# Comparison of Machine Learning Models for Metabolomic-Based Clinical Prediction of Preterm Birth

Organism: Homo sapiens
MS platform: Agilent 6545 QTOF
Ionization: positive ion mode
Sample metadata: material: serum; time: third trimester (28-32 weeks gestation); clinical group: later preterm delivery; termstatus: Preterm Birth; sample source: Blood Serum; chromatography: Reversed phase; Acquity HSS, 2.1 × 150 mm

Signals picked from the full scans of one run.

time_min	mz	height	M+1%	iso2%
2.98	239.138	7.0e3	11	-
3.03	231.083	5.4e4	5	-
3.03	187.094	5.1e4	5	1
3.04	171.062	6.8e3	6	-
3.04	185.042	5.6e3	-	-
3.07	127.123	6.0e3	7	-
3.09	181.071	1.2e4	-	-
3.10	431.225	1.1e4	18	3
3.11	166.084	7.4e3	8	-
3.11	301.125	7.3e3	10	-
3.13	197.078	7.5e3	9	-
3.14	231.170	9.9e3	11	-
3.15	157.084	1.8e5	4	1
3.15	243.084	2.8e4	6	-
3.19	195.110	7.0e3	9	-
3.19	227.138	4.8e3	11	-
3.20	213.073	8.3e3	8	-
3.20	185.042	7.5e3	5	-
3.21	302.195	8.6e3	14	-
3.21	207.110	4.2e4	7	-
3.25	239.139	1.1e4	12	-
3.25	215.088	1.2e4	7	-
3.28	187.094	3.1e5	5	1
3.28	305.146	1.7e4	-	-
3.28	404.214	5.1e3	16	-
3.28	169.083	4.9e3	-	-
3.29	301.125	6.1e3	-	-
3.30	229.068	7.7e3	7	-
3.33	213.073	6.1e3	10	-
3.33	181.084	9.3e3	-	-
3.33	199.094	4.7e3	-	-
3.35	268.117	7.1e3	-	-
3.36	542.293	4.7e3	25	-
3.36	185.078	1.4e4	6	-
3.36	207.060	5.0e3	10	-
3.38	224.089	3.3e4	-	-
3.38	215.088	6.3e3	8	-
3.39	197.078	1.7e4	6	-
3.40	303.140	6.5e3	13	-
3.40	202.180	8.1e3	11	-
3.40	223.107	5.4e3	-	-
3.41	261.131	1.5e6	11	1
3.41	139.051	9.9e3	-	-
3.41	256.175	8.6e3	9	-
3.41	323.100	7.4e3	12	-
3.42	239.149	3.6e4	7	-
3.43	135.101	5.6e3	-	-
3.44	157.084	5.4e5	5	-
3.44	181.072	4.4e4	5	-
3.45	183.062	5.3e3	7	-
3.47	146.060	1.4e4	9	-
3.47	144.081	1.3e4	8	-
3.47	159.091	1.0e4	8	-
3.47	227.080	6.4e3	10	-
3.47	205.098	4.7e5	9	1
3.47	188.071	4.3e5	9	-
3.47	275.110	8.6e4	7	-
3.47	434.225	5.3e4	14	2
3.47	118.065	1.2e4	7	-
3.47	132.080	6.4e3	11	-
3.48	416.215	8.4e4	14	-
3.50	305.156	5.8e4	8	2
3.51	183.099	7.1e3	7	-
3.54	231.120	5.4e4	6	1
3.54	281.112	6.3e3	13	-
3.54	217.097	1.6e4	10	-
3.54	407.094	8.9e3	10	4
3.54	193.083	5.6e3	-	-
3.54	241.104	5.5e3	-	-
3.56	144.175	2.5e4	8	-
3.58	175.034	2.0e4	4	-
3.58	169.017	5.7e3	6	-
3.58	241.154	4.9e4	8	1
3.58	227.089	7.5e3	9	-
3.59	542.293	7.6e3	-	-
3.59	103.089	6.5e3	-	-
3.59	209.128	6.5e3	11	-
3.59	251.175	5.8e3	13	-
3.59	121.089	5.2e3	12	-
3.61	201.110	5.2e4	6	-
3.62	199.057	1.8e4	5	-
3.62	181.084	1.1e4	-	-
3.63	183.062	1.2e4	6	-
3.66	215.089	3.8e4	6	-
3.67	114.092	5.6e5	5	-
3.67	136.074	1.7e5	4	-
3.67	379.193	6.4e4	9	1
3.67	227.175	8.3e3	10	-
3.67	97.036	4.9e3	-	-
3.68	249.157	6.9e3	12	-
3.70	277.152	3.7e4	10	1
3.72	305.157	1.9e6	14	2
3.72	300.201	6.4e4	8	1
3.72	283.175	5.7e4	8	2
3.72	161.065	2.5e4	12	-
3.72	367.126	1.2e4	10	-
3.72	321.125	5.9e3	13	6
3.73	231.120	5.9e4	6	-
3.73	141.091	2.6e4	6	-
3.73	101.530	6.5e3	-	-
3.73	95.086	5.9e3	7	-
3.74	123.080	6.3e3	8	-
3.74	227.089	3.9e4	7	-
3.75	416.214	8.2e3	18	-
3.76	374.204	2.4e4	14	1
3.77	249.156	5.9e3	12	-
3.78	261.120	2.3e4	9	-
3.78	245.099	5.1e3	9	-
3.78	319.136	8.4e4	9	-
3.79	451.120	1.8e4	9	4
3.79	185.078	5.4e3	-	-
3.79	343.030	5.0e3	6	-
3.80	225.109	8.2e3	10	-
3.82	453.245	3.4e4	44	-
3.82	205.083	1.9e4	8	-
3.82	545.292	9.5e3	20	4
3.83	430.230	7.7e3	-	-
3.83	197.078	4.8e3	-	-
3.84	130.159	6.6e4	6	-
3.84	209.078	5.2e3	-	-
3.84	179.067	1.5e4	7	-
3.85	527.283	4.8e4	22	-
3.85	247.144	3.2e4	10	-
3.85	188.070	5.4e3	12	-
3.86	269.125	1.2e4	18	-
3.86	211.094	9.0e3	10	-
3.86	275.146	3.2e4	7	-
3.88	299.145	5.1e3	-	-
3.89	253.154	4.9e3	15	-
3.90	234.110	1.4e5	7	1
3.91	212.128	6.3e3	13	-
3.93	201.110	1.0e5	5	1
3.93	316.211	2.0e4	13	-
3.93	374.203	4.9e3	16	-
3.94	171.112	6.0e3	9	-
3.95	349.183	1.6e6	15	2
3.95	344.227	1.2e5	10	1
3.95	327.200	3.6e4	9	1
3.95	239.125	5.4e3	11	-
3.96	183.078	9.5e3	14	-
3.96	122.060	7.3e3	9	-
3.97	277.151	7.3e3	14	-
3.98	202.047	9.2e3	9	-
3.99	223.094	3.2e4	7	-
3.99	261.120	1.9e4	8	-
3.99	217.097	1.5e4	10	-
3.99	144.081	7.5e3	8	-
3.99	515.282	5.7e3	25	5
4.00	158.048	5.0e3	14	-
4.00	195.088	3.6e5	6	-
4.00	495.147	1.9e4	11	4
4.01	656.361	1.2e4	27	5
4.01	175.034	4.8e3	12	-
4.02	180.099	5.5e3	11	-
4.02	359.129	5.0e3	11	-
4.03	363.162	6.1e4	9	-
4.04	245.135	2.8e4	8	-
4.04	216.195	1.0e4	11	-
4.05	638.351	4.1e4	26	-
4.05	156.081	1.1e4	-	-
4.05	197.078	6.7e3	8	-
4.05	275.145	6.7e3	10	-
4.05	303.140	3.0e4	10	-
4.05	167.068	8.8e3	-	-
4.06	259.114	6.9e3	8	-
4.07	485.272	4.0e4	17	2
4.07	541.298	7.0e3	30	-
4.07	299.145	1.8e4	11	2
4.08	182.079	1.6e4	-	-
4.10	388.220	8.1e4	14	-
4.10	347.166	5.6e3	13	-
4.10	213.110	7.3e4	6	-
4.10	209.078	5.2e3	9	-
4.11	319.172	2.1e4	10	2
4.12	171.099	3.3e4	5	-
4.12	289.125	6.2e3	11	-
4.13	317.206	8.3e3	13	-
4.13	265.120	8.3e3	-	-
4.14	193.083	1.5e4	7	-
4.15	393.209	9.8e5	17	2
4.15	388.252	1.1e5	11	1
4.15	371.226	1.9e4	11	2
4.15	205.091	6.8e3	18	-
4.18	388.220	1.7e5	15	1
4.18	366.237	8.2e3	16	-
4.18	539.172	1.0e4	14	4
4.18	287.099	6.8e3	12	-
4.19	539.268	7.2e3	46	-
4.22	215.126	3.2e5	7	1
4.23	407.187	2.8e4	12	-
4.23	596.340	2.4e4	-	-
4.24	239.124	1.1e4	10	-
4.24	269.135	6.8e3	12	-
4.24	603.790	5.5e4	55	-
4.24	749.420	3.8e4	30	-
4.24	402.234	7.1e3	17	-
4.24	652.366	6.8e3	-	-
4.24	614.780	5.3e3	53	-
4.25	767.430	1.5e4	30	6
4.25	510.758	2.0e4	48	-
4.25	361.147	4.7e3	14	-
4.26	675.816	8.4e3	65	-
4.26	277.095	6.2e3	11	-
4.27	229.104	4.8e3	9	-
4.28	203.139	1.4e4	8	-
4.29	289.161	2.2e4	9	-
4.29	245.135	7.6e3	10	-
4.30	347.167	3.4e4	9	-
4.30	191.067	5.3e3	10	-
4.32	596.340	3.1e4	22	3
4.32	363.198	1.5e4	11	-
4.32	237.109	1.3e4	11	-
4.32	437.235	5.1e5	17	2
4.32	432.279	5.0e4	12	2
4.32	415.252	7.1e3	18	-
4.34	878.498	9.2e3	-	-
4.35	251.124	1.0e4	11	-
4.35	733.330	2.9e4	72	-
4.35	156.081	7.8e3	-	-
4.36	303.140	5.4e3	14	-
4.37	860.488	2.1e4	39	-
4.39	763.434	5.4e3	-	-
4.40	451.213	1.4e4	14	-
4.41	499.288	1.0e5	22	2
4.43	402.234	7.5e3	18	-
4.45	971.556	1.2e4	44	-
4.45	749.382	1.1e4	29	7
4.45	405.171	5.9e3	13	-
4.46	707.409	2.1e4	29	5
4.47	481.261	2.5e5	17	2
4.47	476.305	2.1e4	33	6
4.47	455.261	5.2e3	23	-
4.50	245.136	1.5e5	7	1
4.50	407.224	8.9e3	14	-
4.51	197.078	1.4e4	7	-
4.51	391.192	1.5e4	12	3
4.52	279.170	2.8e4	9	1
4.52	333.187	2.2e4	9	2
4.53	818.477	1.3e4	35	7
4.55	259.151	1.5e4	9	-
4.55	199.094	1.4e4	8	-
4.55	513.303	7.8e3	23	-
4.55	495.239	7.6e3	15	-
4.56	235.094	1.3e4	10	-
4.57	210.110	1.1e4	9	-
4.58	610.357	1.5e5	29	4
4.58	218.175	3.8e4	8	1
4.58	347.166	8.0e3	-	-
4.60	230.211	7.8e3	11	-
4.60	929.545	5.2e3	-	-
4.60	239.124	5.1e3	10	-
4.61	525.287	1.2e5	16	2
4.61	520.331	7.6e3	19	-
4.62	209.078	6.1e3	9	-
4.63	177.100	3.9e5	6	-
4.63	155.118	2.1e4	8	-
4.65	451.249	5.5e3	18	-
4.68	435.218	6.3e3	18	-
4.69	377.213	1.6e4	13	-
4.69	207.098	5.7e3	9	-
4.70	273.130	6.9e3	10	6
4.71	721.425	7.1e4	34	5
4.72	269.099	1.4e4	9	-
4.73	313.154	2.6e5	16	1
4.73	569.313	4.7e4	17	3
4.73	120.080	8.2e3	8	-
4.75	303.177	1.1e4	12	-
4.75	624.371	7.7e3	27	7
4.77	832.493	4.1e4	37	7
4.77	735.438	6.0e3	34	10
4.78	391.192	5.5e3	19	-
4.81	253.104	5.1e3	12	-
4.84	613.339	1.5e4	20	5
4.84	318.164	6.9e3	24	-
4.85	241.104	2.7e4	7	-
4.85	421.239	1.1e4	15	-
4.87	225.073	1.5e4	-	-
4.87	194.115	1.3e4	-	-
4.87	943.561	2.0e4	47	9
4.88	116.107	8.8e3	6	-
4.90	153.055	6.5e3	7	-
4.93	347.203	1.6e4	12	2
4.94	657.365	5.4e3	25	6
4.95	340.177	6.5e3	32	-
4.98	465.265	7.4e3	16	-
5.02	271.114	7.7e3	11	-
5.03	362.190	5.9e3	29	-
5.05	193.083	1.2e4	6	-
5.06	205.083	5.4e3	10	-
5.08	271.151	8.0e3	-	-
5.09	241.104	9.5e3	8	-
5.10	391.229	1.6e4	13	-
5.10	128.107	6.8e4	5	-
5.11	273.167	1.5e5	8	1
5.20	313.125	1.0e4	10	3
5.21	142.123	4.6e4	6	-
5.23	435.255	1.2e4	15	-
5.23	207.099	8.5e3	8	-
5.23	271.114	4.9e3	11	-
5.25	239.089	4.3e4	8	1
5.25	229.141	3.3e5	8	1
5.26	709.775	9.3e3	68	-
5.26	698.784	8.4e3	71	-
5.26	717.758	7.3e3	70	-
5.26	720.766	6.5e3	66	-
5.30	297.130	6.8e3	12	-
5.31	429.172	1.4e4	13	-
5.34	479.281	8.5e3	19	3
5.35	207.099	5.0e3	-	-
5.37	325.125	1.6e4	11	-
5.37	227.125	6.3e3	-	-
5.39	361.218	9.4e3	-	-
5.43	331.171	6.8e3	22	-
5.43	638.723	5.4e3	63	-
5.43	619.750	5.1e3	58	-
5.45	369.150	1.0e4	12	-
5.45	523.307	6.1e3	20	5
5.46	185.115	3.3e5	6	-
5.46	163.133	4.8e3	7	-
5.49	193.083	1.4e4	-	-
5.51	313.162	7.5e4	9	1
5.51	405.245	1.3e4	-	-
5.51	273.169	5.0e3	15	-
5.52	211.094	5.3e3	10	-
5.52	134.546	4.9e3	-	-
5.54	255.120	1.2e5	8	-
5.57	287.232	5.4e3	14	-
5.59	257.136	1.1e5	8	-
5.59	241.068	6.7e3	8	-
5.59	269.135	6.0e3	10	-
5.59	297.130	4.8e3	13	-
5.59	311.146	8.4e3	-	-
5.62	449.271	1.2e4	16	-
5.64	173.117	7.2e3	8	-
5.64	195.099	1.8e4	8	-
5.68	251.138	1.0e4	13	-
5.68	253.104	5.1e3	10	-
5.71	220.131	5.5e3	12	-
5.73	229.141	1.6e5	7	1
5.73	493.296	9.5e3	18	-
5.73	179.104	8.8e3	8	-
5.77	285.167	5.5e4	8	1
5.77	255.120	1.3e4	8	-
5.78	205.060	5.1e4	4	1
5.78	183.078	5.6e3	-	-
5.79	331.208	1.9e4	11	2
5.80	537.323	7.4e3	21	4
5.83	228.120	1.5e4	-	-
5.85	135.554	1.2e4	-	-
5.85	131.001	7.7e3	-	-
5.85	210.102	7.4e4	15	-
5.85	305.161	4.5e4	23	-
5.85	275.079	2.0e4	7	1
5.85	465.199	1.5e4	14	3
5.86	173.117	1.3e4	8	-
5.87	213.110	3.1e4	-	-
5.89	581.349	5.2e3	-	-
5.91	130.123	2.5e4	6	-
5.92	171.149	3.4e4	7	-
5.92	193.131	2.4e4	6	-
5.95	199.130	1.8e4	8	-
5.95	273.166	7.9e3	8	-
5.95	229.141	5.5e3	9	-
5.95	233.078	9.7e4	7	1
5.95	179.104	5.5e3	9	-
5.98	419.260	6.9e3	-	-
6.01	337.125	1.1e4	12	-
6.06	203.104	1.0e4	9	-
6.06	463.286	8.6e3	18	-
6.06	213.110	6.6e4	5	-
6.08	199.131	1.4e5	6	-
6.08	207.099	7.7e3	10	-
6.09	309.130	3.4e4	9	2
6.10	269.136	1.8e5	8	1
6.10	229.143	1.3e4	9	-
6.12	369.151	5.3e4	11	2
6.14	507.312	8.4e3	-	-
6.16	225.109	6.1e3	10	-
6.17	213.110	1.0e5	5	1
6.19	551.338	7.9e3	21	-
6.25	595.365	5.9e3	24	7
6.29	197.078	1.0e4	7	-
6.29	291.203	8.4e3	13	-
6.31	281.135	8.5e3	10	-
6.34	303.083	5.2e3	11	-
6.36	374.232	2.0e4	14	4
6.44	180.102	1.2e4	9	-
6.44	337.161	1.0e4	13	-
6.45	369.151	1.2e4	12	3
6.46	315.177	1.9e4	11	2
6.47	309.130	5.1e3	11	-
6.50	367.135	4.9e3	15	-
6.52	238.177	5.4e3	13	-
6.54	374.232	7.6e3	15	4
6.58	227.104	7.8e3	12	-
6.59	194.118	6.9e4	7	-
6.59	148.112	5.3e3	10	-
6.61	224.127	8.6e3	13	-
6.61	295.150	6.3e3	13	-
6.63	283.151	1.0e5	9	1
